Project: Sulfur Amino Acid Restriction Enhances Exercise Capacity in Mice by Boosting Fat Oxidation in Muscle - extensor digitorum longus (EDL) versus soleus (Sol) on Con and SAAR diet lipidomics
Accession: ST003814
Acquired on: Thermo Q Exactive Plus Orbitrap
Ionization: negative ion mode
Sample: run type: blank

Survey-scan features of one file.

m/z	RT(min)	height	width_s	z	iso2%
269.176	10.57	1.5e4	46	-	-
655.944	10.57	1.5e4	20	-	-
319.879	10.57	1.4e4	17	-	-
566.128	10.57	1.3e4	10	-	-
467.411	10.59	4.9e4	13	1	-
260.816	10.59	4.6e4	180	-	-
551.468	10.59	3.6e4	33	1	-
319.827	10.59	2.7e4	39	-	-
267.124	10.59	1.9e4	9	-	-
279.857	10.59	1.8e4	23	-	-
313.175	10.59	1.6e4	69	-	-
423.222	10.59	1.4e4	9	-	-
581.479	10.62	2.8e4	29	-	-
261.892	10.62	2.0e4	36	-	-
287.150	10.62	1.9e4	37	-	-
867.651	10.64	4.0e4	11	-	-
381.230	10.64	2.3e4	29	-	-
755.653	10.64	2.2e4	40	-	-
618.449	10.64	2.1e4	9	-	-
220.873	10.64	2.1e4	63	-	-
264.853	10.64	1.2e4	10	-	-
415.322	10.66	3.5e4	11	-	-
604.462	10.66	2.4e4	10	-	-
353.270	10.66	2.2e4	11	-	-
761.310	10.66	2.1e4	34	-	-
587.266	10.66	1.8e4	100	-	-
367.322	10.66	1.8e4	23	-	-
297.171	10.66	1.7e4	24	-	-
255.692	10.66	1.7e4	54	-	-
383.353	10.66	1.7e4	6	-	-
869.658	10.66	1.5e4	9	-	-
244.976	10.66	1.2e4	16	-	-
727.638	10.69	2.2e4	16	-	-
817.668	10.69	2.0e4	10	-	-
362.982	10.69	1.9e4	32	-	-
299.114	10.69	1.8e4	36	-	-
287.223	10.69	1.4e4	19	-	-
440.949	10.69	1.3e4	13	-	-
523.473	10.71	2.0e4	11	-	-
836.509	10.71	1.9e4	9	-	-
655.124	10.71	1.9e4	6	-	-
759.946	10.71	1.6e4	32	-	-
550.159	10.71	1.6e4	22	-	-
566.894	10.71	1.5e4	19	-	-
236.870	10.71	1.4e4	22	-	-
213.883	10.74	2.1e4	41	-	-
238.870	10.74	2.0e4	36	-	-
864.444	10.74	2.0e4	14	-	-
384.943	10.74	1.9e4	30	-	-
271.155	10.74	1.5e4	13	-	-
753.577	10.74	1.3e4	11	-	-
200.859	10.76	1.5e4	7	-	-
455.166	10.76	1.3e4	34	-	-
314.928	10.78	2.0e4	43	-	-
465.341	10.78	1.5e4	29	-	-
245.984	10.78	1.5e4	11	-	-
245.139	10.78	1.3e4	9	-	-
786.640	10.78	1.2e4	10	-	-
292.891	10.81	1.3e4	11	-	-
355.856	10.81	1.3e4	9	-	-
263.852	10.83	4.0e4	40	-	-
301.863	10.83	2.5e4	93	-	-
439.379	10.83	2.0e4	19	-	-
250.015	10.83	1.8e4	23	-	-
321.768	10.83	1.5e4	10	-	-
289.129	10.83	1.5e4	14	-	-
554.283	10.83	1.3e4	11	-	-
263.940	10.83	1.0e4	11	-	-
299.820	10.86	4.7e4	46	-	-
418.901	10.86	2.7e4	87	-	-
763.285	10.86	2.3e4	34	-	-
357.853	10.86	1.9e4	13	-	-
707.958	10.86	1.5e4	13	-	-
215.165	10.86	1.4e4	26	-	-
215.129	10.88	3.0e4	13	-	-
437.208	10.88	2.6e4	313	-	-
464.287	10.88	1.9e4	36	-	-
343.176	10.88	1.8e4	10	-	-
221.889	10.90	5.8e4	11	-	-
613.542	10.90	4.1e4	6	-	-
488.150	10.90	3.8e4	14	-	-
325.165	10.90	3.3e4	17	-	-
339.928	10.90	2.4e4	66	-	-
251.129	10.90	2.4e4	11	-	-
301.166	10.90	2.1e4	36	-	-
440.883	10.90	2.1e4	33	-	-
323.221	10.90	2.1e4	10	-	-
583.245	10.93	5.2e4	8	-	-
793.628	10.93	5.1e4	14	1	-
484.214	10.93	4.9e4	10	-	-
393.267	10.93	4.6e4	7	-	-
664.965	10.93	4.2e4	13	-	-
760.294	10.93	4.2e4	33	-	-
429.195	10.93	3.9e4	7	-	-
697.462	10.93	3.8e4	7	-	-
815.605	10.93	3.6e4	8	-	-
353.209	10.93	3.0e4	8	-	-
281.176	10.93	3.0e4	124	-	-
763.274	10.93	2.9e4	26	-	-
477.197	10.93	2.6e4	11	-	-
395.194	10.93	2.6e4	10	-	-
966.763	10.93	2.4e4	30	-	-
413.221	10.93	2.3e4	7	-	-
460.343	10.95	5.8e4	9	-	-
431.194	10.95	4.7e4	9	-	-
411.348	10.95	4.3e4	14	-	-
340.211	10.95	4.0e4	13	-	-
427.114	10.95	3.0e4	10	-	-
650.949	10.95	2.7e4	39	-	-
684.598	10.95	2.5e4	69	-	-
415.197	10.95	2.0e4	14	-	-
285.127	10.95	1.4e4	10	-	-
478.083	10.97	4.8e4	16	-	-
490.147	10.97	3.9e4	17	-	-
219.854	10.97	3.7e4	11	-	-
221.852	10.97	3.4e4	16	-	-
239.092	10.97	3.1e4	17	-	-
336.899	10.97	2.9e4	172	-	-
248.080	10.97	2.8e4	50	-	-
313.129	10.97	2.7e4	95	-	-
701.334	10.97	2.6e4	11	-	-
503.229	10.97	2.3e4	19	-	-
519.296	10.97	2.3e4	31	-	-
305.249	11.00	5.0e4	13	-	-
255.097	11.00	4.8e4	6	-	-
758.975	11.00	3.4e4	26	-	-
217.108	11.00	2.6e4	110	-	-
451.415	11.00	2.5e4	26	-	-
476.338	11.00	2.2e4	59	-	-
297.170	11.00	2.2e4	16	-	-
863.447	11.02	2.3e4	17	-	-
267.124	11.02	1.8e4	56	-	-
741.618	11.02	1.5e4	10	-	-
441.250	11.02	1.4e4	6	-	-
445.208	11.02	1.3e4	13	-	-
319.771	11.05	2.4e4	50	-	-
235.134	11.05	2.2e4	27	-	-
651.300	11.07	2.9e4	7	-	-
213.883	11.07	1.6e4	33	-	-
665.356	11.07	1.6e4	14	-	-
565.483	11.07	1.3e4	11	-	-
459.327	11.09	5.6e4	16	1	-
761.591	11.09	4.8e4	11	-	-
241.072	11.09	1.8e4	9	-	-
316.833	11.09	1.7e4	7	-	-
236.870	11.09	1.5e4	14	-	-
279.857	11.09	1.4e4	10	-	-
523.473	11.12	3.6e4	13	-	-
351.291	11.12	2.7e4	16	-	-
539.468	11.12	2.2e4	20	-	-
388.156	11.12	2.0e4	132	-	-
319.827	11.12	2.0e4	59	-	-
237.077	11.12	1.8e4	29	-	-
498.170	11.12	1.8e4	21	-	-
359.878	11.14	2.1e4	53	-	-
283.228	11.14	1.8e4	99	-	-
467.447	11.14	1.7e4	7	-	-
736.226	11.14	1.6e4	39	-	-
384.931	11.14	1.5e4	17	-	-
245.895	11.17	2.7e4	130	-	-
479.356	11.17	2.3e4	31	-	-
537.489	11.17	2.2e4	13	-	-
568.503	11.17	1.5e4	14	-	-
257.948	11.17	1.5e4	19	-	-
229.072	11.17	1.2e4	13	-	-
799.531	11.17	1.2e4	11	-	-
445.256	11.19	4.7e4	10	-	-
527.257	11.19	3.4e4	14	-	-
502.101	11.19	3.2e4	7	-	-
681.979	11.19	2.1e4	23	-	-
255.691	11.19	1.5e4	40	-	-
982.864	11.21	3.2e4	13	-	-
755.653	11.21	2.0e4	37	-	-
229.970	11.21	1.6e4	37	-	-
803.636	11.21	1.5e4	20	-	-
425.364	11.21	1.2e4	13	-	-
981.860	11.24	3.2e4	11	-	-
446.084	11.24	2.9e4	9	-	-
759.954	11.24	2.1e4	17	3	-
455.166	11.24	2.0e4	9	-	-
453.395	11.24	1.8e4	10	-	-
201.904	11.24	1.7e4	60	-	-
753.577	11.24	1.5e4	13	-	-
289.993	11.24	1.4e4	10	-	-
275.150	11.24	1.4e4	29	-	-
341.206	11.26	1.9e4	33	-	-
288.877	11.26	1.4e4	13	-	-
256.913	11.26	1.3e4	7	-	-
604.495	11.28	3.6e4	9	-	-
501.206	11.28	2.1e4	56	-	-
343.213	11.28	1.4e4	11	-	-
287.150	11.28	1.4e4	10	-	-
289.129	11.28	1.3e4	11	-	-
339.145	11.28	1.3e4	20	-	-
734.952	11.31	1.7e4	29	-	-
463.416	11.31	1.6e4	9	-	-
224.028	11.33	5.7e4	10	-	-
225.025	11.33	3.8e4	10	-	-
383.143	11.33	1.4e4	11	-	-
355.176	11.33	1.3e4	17	-	-
313.079	11.36	3.2e4	10	-	-
353.306	11.36	2.2e4	63	-	-
240.059	11.36	2.0e4	6	-	-
225.186	11.36	1.9e4	74	-	-
339.291	11.38	2.0e4	43	-	-
861.451	11.38	1.8e4	10	-	-
215.010	11.38	1.8e4	82	-	-
250.015	11.38	1.6e4	16	-	-
307.157	11.38	1.4e4	20	-	-
568.125	11.38	1.4e4	10	-	-
558.438	11.38	1.2e4	6	-	-
626.273	11.40	2.7e4	13	-	-
301.202	11.40	1.9e4	59	-	-
528.427	11.40	1.7e4	7	-	-
550.159	11.40	1.6e4	24	-	-
410.162	11.40	1.5e4	26	-	-
263.129	11.40	1.5e4	11	-	-
812.591	11.40	1.5e4	40	-	-
271.155	11.40	1.4e4	19	-	-
535.473	11.43	3.5e4	17	-	-
760.300	11.43	3.3e4	16	1	-
285.171	11.43	1.7e4	53	-	-
331.176	11.43	1.5e4	7	-	-
923.632	11.45	2.2e4	74	-	-
687.570	11.45	2.2e4	11	-	-
425.364	11.45	2.2e4	9	-	-
316.833	11.45	1.7e4	13	-	-
323.296	11.45	1.5e4	6	-	-
662.970	11.48	1.7e4	10	-	-
351.252	11.50	2.8e4	24	-	-
355.856	11.50	1.6e4	24	-	-
650.950	11.50	1.4e4	11	-	-
234.872	11.52	2.5e4	52	-	-
336.291	11.52	2.2e4	7	-	-
731.593	11.52	1.8e4	6	-	-
235.134	11.52	1.8e4	44	-	-
453.395	11.52	1.6e4	13	-	-
815.605	11.52	1.6e4	11	-	-
663.970	11.52	1.5e4	11	-	-
241.072	11.52	1.5e4	13	-	-
384.931	11.52	1.4e4	14	-	-
593.515	11.55	3.0e4	46	-	-
235.098	11.55	2.2e4	66	-	-
455.166	11.55	1.8e4	20	-	-
255.160	11.55	1.8e4	43	-	-
404.105	11.57	2.4e4	112	-	-
493.372	11.57	1.8e4	29	-	-
314.928	11.57	1.8e4	33	-	-
289.993	11.57	1.5e4	11	-	-
509.458	11.59	5.1e4	13	-	-
467.411	11.59	3.2e4	11	-	-
244.976	11.59	2.1e4	46	-	-
269.103	11.59	1.9e4	44	-	-
966.763	11.59	1.6e4	21	-	-
267.144	11.59	1.6e4	37	-	-
401.218	11.62	1.8e4	13	-	-
383.353	11.62	1.8e4	17	-	-
833.562	11.62	1.8e4	27	-	-
297.170	11.64	2.3e4	53	-	-
261.892	11.64	1.8e4	29	-	-
395.353	11.64	1.6e4	11	-	-
656.511	11.64	1.5e4	10	-	-
479.447	11.67	5.7e4	9	1	-
347.171	11.67	1.6e4	14	-	-
594.519	11.67	1.5e4	9	-	-
341.830	11.67	1.4e4	6	-	-
623.526	11.69	3.2e4	16	-	-
565.520	11.69	2.1e4	13	-	-
550.159	11.69	1.6e4	16	-	-
758.946	11.71	3.0e4	27	1	-
761.917	11.71	2.0e4	11	-	-
271.155	11.71	1.8e4	33	-	-
665.355	11.71	1.6e4	20	-	-
257.951	11.71	1.4e4	59	-	-
432.340	11.71	1.3e4	17	-	-
257.685	11.71	1.3e4	7	-	-
209.082	11.71	1.2e4	13	-	-
983.032	11.74	2.1e4	7	-	-
369.128	11.74	1.7e4	34	-	-
200.859	11.74	1.7e4	43	-	-
321.768	11.74	1.6e4	10	-	-
512.289	11.74	1.6e4	17	-	-
514.325	11.74	1.1e4	9	-	-
548.161	11.76	2.3e4	92	-	-
522.887	11.76	1.8e4	36	-	-
479.255	11.76	1.7e4	39	-	-
760.290	11.79	3.1e4	11	1	-
341.966	11.79	2.9e4	63	-	-
527.256	11.79	1.7e4	13	-	-
861.451	11.79	1.6e4	27	-	-
648.953	11.79	1.5e4	16	-	-
238.913	11.79	1.3e4	14	-	-
863.448	11.81	1.4e4	29	-	-
701.334	11.83	1.7e4	43	-	-
341.206	11.83	1.5e4	13	-	-
387.202	11.86	2.1e4	123	-	-
753.577	11.86	2.1e4	43	-	-
241.072	11.86	1.6e4	20	-	-
833.561	11.86	1.5e4	10	-	-
281.140	11.86	1.5e4	24	-	-
249.978	11.86	1.5e4	23	-	-
651.558	11.86	1.2e4	10	-	-
704.559	11.88	3.1e4	10	-	-
760.312	11.88	2.4e4	13	-	-
681.980	11.88	2.3e4	32	-	-
563.505	11.88	2.1e4	23	-	-
781.587	11.88	2.0e4	13	-	-
655.943	11.88	1.8e4	57	-	-
290.969	11.88	1.6e4	47	-	-
271.082	11.88	1.6e4	52	-	-
383.143	11.88	1.6e4	21	-	-
654.302	11.88	1.5e4	7	-	-
255.101	11.91	3.9e4	77	-	-
283.155	11.91	2.3e4	103	-	-
327.190	11.91	2.3e4	110	-	-
692.960	11.91	2.0e4	60	-	-
336.910	11.91	1.8e4	11	-	-
491.317	11.93	4.3e4	13	1	-
701.584	11.93	2.9e4	7	-	-
269.140	11.93	2.5e4	114	-	-
341.161	11.93	2.3e4	44	-	-
297.135	11.93	2.2e4	106	-	-
412.161	11.93	2.2e4	96	-	-
277.217	11.93	1.9e4	69	-	-
734.946	11.93	1.8e4	13	-	-
231.124	11.93	1.7e4	73	-	-
253.108	11.93	1.6e4	21	-	-
553.911	11.93	1.4e4	44	-	-
441.263	11.93	1.4e4	11	-	-
507.387	11.93	1.2e4	13	-	-
468.282	11.95	2.6e4	20	-	-
359.171	11.95	2.3e4	100	-	-
439.379	11.95	2.0e4	9	-	-
568.125	11.95	1.8e4	29	-	-
582.369	11.95	1.8e4	14	-	-
289.129	11.95	1.8e4	21	-	-
464.287	11.95	1.7e4	26	-	-
387.166	11.95	1.5e4	27	-	-
362.906	11.98	4.1e4	183	-	-
255.363	11.98	3.6e4	8	-	-
250.054	11.98	2.8e4	175	-	-
243.087	11.98	2.6e4	130	-	-
323.151	11.98	1.9e4	11	-	-
267.124	11.98	1.8e4	36	-	-
481.426	11.98	1.8e4	11	-	-
401.302	11.98	1.8e4	21	-	-
818.543	11.98	1.6e4	24	-	-
503.230	11.98	1.5e4	14	-	-
286.036	11.98	1.5e4	10	-	-
403.197	12.00	2.3e4	112	-	-
307.158	12.00	1.7e4	17	-	-
331.177	12.00	1.5e4	20	-	-
722.588	12.00	1.3e4	14	-	-
255.087	12.02	3.5e4	261	-	-
245.984	12.02	2.6e4	38	-	-
353.216	12.02	2.4e4	66	-	-
327.145	12.02	2.3e4	124	-	-
327.218	12.02	2.3e4	69	-	-
259.999	12.02	2.2e4	31	-	-
794.631	12.02	2.1e4	20	-	-
761.296	12.02	2.0e4	8	-	-
381.231	12.02	1.9e4	39	-	-
503.249	12.02	1.6e4	20	-	-
662.970	12.02	1.5e4	17	-	-
301.166	12.05	2.1e4	77	-	-
488.150	12.07	5.0e4	14	-	-
611.277	12.07	5.0e4	8	-	-
297.047	12.07	4.9e4	8	-	-
223.886	12.07	4.7e4	8	-	-
758.960	12.07	4.0e4	26	-	-
219.855	12.07	3.9e4	28	-	-
459.144	12.07	3.5e4	8	-	-
700.600	12.07	3.3e4	10	-	-
459.227	12.07	3.2e4	14	-	-
351.251	12.07	3.1e4	10	-	-
349.242	12.07	3.0e4	81	-	-
357.156	12.07	3.0e4	40	-	-
457.228	12.07	2.9e4	7	-	-
580.396	12.07	2.5e4	61	-	-
458.144	12.07	2.4e4	7	-	-
275.150	12.07	2.2e4	37	-	-
963.907	12.09	5.5e4	10	1	-
671.521	12.09	5.4e4	6	-	-
490.147	12.09	5.4e4	17	-	-
294.179	12.09	5.0e4	24	-	-
225.025	12.09	4.7e4	10	-	-
760.292	12.09	3.8e4	11	-	-
463.346	12.09	3.7e4	8	-	-
474.286	12.09	3.5e4	21	-	-
461.144	12.09	3.4e4	13	-	-
539.504	12.09	3.4e4	13	-	-
713.583	12.09	3.3e4	6	-	-
753.524	12.09	3.0e4	6	-	-
455.145	12.09	2.8e4	7	-	-
505.228	12.09	2.8e4	14	-	-
431.228	12.09	2.5e4	74	-	-
581.515	12.09	2.5e4	23	-	-
423.384	12.09	2.5e4	51	-	-
566.128	12.09	2.5e4	46	-	-
477.233	12.09	1.2e4	17	-	-
